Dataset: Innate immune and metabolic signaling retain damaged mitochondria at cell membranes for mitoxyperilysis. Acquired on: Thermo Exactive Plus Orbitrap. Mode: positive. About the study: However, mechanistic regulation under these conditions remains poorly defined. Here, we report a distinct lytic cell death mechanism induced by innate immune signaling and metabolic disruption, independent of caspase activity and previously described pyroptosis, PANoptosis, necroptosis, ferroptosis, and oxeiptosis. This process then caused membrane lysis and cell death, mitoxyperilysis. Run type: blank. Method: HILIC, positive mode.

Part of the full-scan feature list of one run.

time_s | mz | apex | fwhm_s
2514 | 128.1181 | 4.4e5 | 15
2514 | 87.0552 | 3.5e5 | 15
2514 | 142.0974 | 2.0e5 | 22
2514 | 295.2259 | 1.6e5 | 12
2514 | 131.0815 | 1.4e5 | 29
2514 | 115.0501 | 1.4e5 | 27
2514 | 86.0837 | 1.3e5 | 15
2514 | 144.1130 | 1.0e5 | 10
2514 | 267.1948 | 1.0e5 | 36
2514 | 269.2105 | 9.9e4 | 24
2514 | 158.0924 | 9.5e4 | 10
2514 | 243.1949 | 9.5e4 | 19
2514 | 209.1897 | 8.8e4 | 146
2514 | 127.0865 | 7.7e4 | 12
2517 | 89.0708 | 7.2e5 | 15
2517 | 194.1174 | 3.5e5 | 12
2517 | 191.0732 | 3.1e5 | 12
2517 | 255.2312 | 2.3e5 | 771
2517 | 235.2051 | 1.7e5 | 401
2517 | 422.1942 | 1.6e5 | 10
2517 | 70.0651 | 1.5e5 | 32
2517 | 332.2786 | 1.2e5 | 17
2517 | 239.2000 | 1.2e5 | 34
2517 | 283.2260 | 1.2e5 | 75
2517 | 112.0949 | 9.5e4 | 154
2517 | 281.2104 | 8.8e4 | 1145
2517 | 311.2572 | 8.7e4 | 22
2517 | 257.2105 | 8.2e4 | 53
2519 | 189.0576 | 1.4e6 | 15
2519 | 165.0212 | 1.3e6 | 15
2519 | 147.0107 | 5.8e5 | 15
2519 | 281.2467 | 3.2e5 | 10
2519 | 253.2155 | 3.1e5 | 32
2519 | 271.2261 | 2.9e5 | 12
2519 | 229.0498 | 2.9e5 | 15
2519 | 279.2311 | 2.8e5 | 12
2519 | 297.2416 | 2.5e5 | 12
2519 | 338.1620 | 2.2e5 | 10
2519 | 167.0367 | 2.0e5 | 12
2519 | 73.0647 | 1.9e5 | 1077
2519 | 283.2623 | 1.9e5 | 32
2519 | 115.1229 | 1.4e5 | 54
2519 | 272.2213 | 1.3e5 | 12
2519 | 267.2312 | 1.3e5 | 999
2519 | 316.2837 | 1.2e5 | 15
2519 | 409.1990 | 1.2e5 | 10
2519 | 173.1282 | 1.0e5 | 12
2522 | 169.1220 | 2.3e5 | 1086
2522 | 137.0960 | 2.2e5 | 1160
2522 | 223.0633 | 1.7e5 | 10
2522 | 211.1325 | 1.6e5 | 53
2522 | 173.0807 | 1.4e5 | 1084
2522 | 360.3097 | 1.0e5 | 12
2522 | 227.1273 | 9.8e4 | 1104
2522 | 309.2779 | 7.6e4 | 24
2522 | 448.2895 | 7.6e4 | 195
2524 | 81.0447 | 1.2e6 | 17
2524 | 99.0552 | 1.2e6 | 17
2524 | 179.0925 | 1.1e6 | 12
2524 | 140.0817 | 6.2e5 | 19
2524 | 61.0286 | 4.1e5 | 12
2524 | 121.1011 | 3.0e5 | 151
2524 | 135.1167 | 2.4e5 | 355
2524 | 195.1378 | 2.2e5 | 66
2524 | 72.0444 | 2.2e5 | 1079
2524 | 151.1116 | 2.1e5 | 1091
2524 | 191.1792 | 2.0e5 | 15
2524 | 133.1011 | 2.0e5 | 39
2524 | 217.1066 | 1.7e5 | 19
2524 | 137.0821 | 1.4e5 | 15
2524 | 225.1845 | 1.4e5 | 63
2524 | 213.1482 | 1.3e5 | 58
2524 | 147.1167 | 1.2e5 | 214
2524 | 193.1221 | 1.2e5 | 908
2524 | 165.1271 | 1.2e5 | 1089
2524 | 241.1793 | 1.0e5 | 44
2524 | 215.1275 | 8.3e4 | 389
2524 | 265.2155 | 8.1e4 | 49
2524 | 233.1531 | 7.8e4 | 56
2527 | 276.1951 | 1.4e6 | 10
2527 | 149.0596 | 1.2e6 | 12
2527 | 399.2495 | 1.1e6 | 12
2527 | 199.1691 | 1.1e6 | 15
2527 | 111.1167 | 7.1e5 | 1096
2527 | 197.0006 | 4.9e5 | 103
2527 | 113.1072 | 4.2e5 | 37
2527 | 228.1953 | 4.0e5 | 12
2527 | 171.1378 | 3.4e5 | 15
2527 | 291.2521 | 3.2e5 | 10
2527 | 330.2628 | 2.9e5 | 12
2527 | 123.1167 | 2.8e5 | 901
2527 | 227.2001 | 2.5e5 | 39
2527 | 181.1221 | 2.3e5 | 1165
2527 | 184.1694 | 2.0e5 | 7
2527 | 308.2786 | 1.9e5 | 12
2527 | 211.1689 | 1.8e5 | 15
2527 | 457.3028 | 1.8e5 | 12
2527 | 149.1324 | 1.8e5 | 1086
2527 | 197.1534 | 1.7e5 | 321
2527 | 215.0110 | 1.7e5 | 59
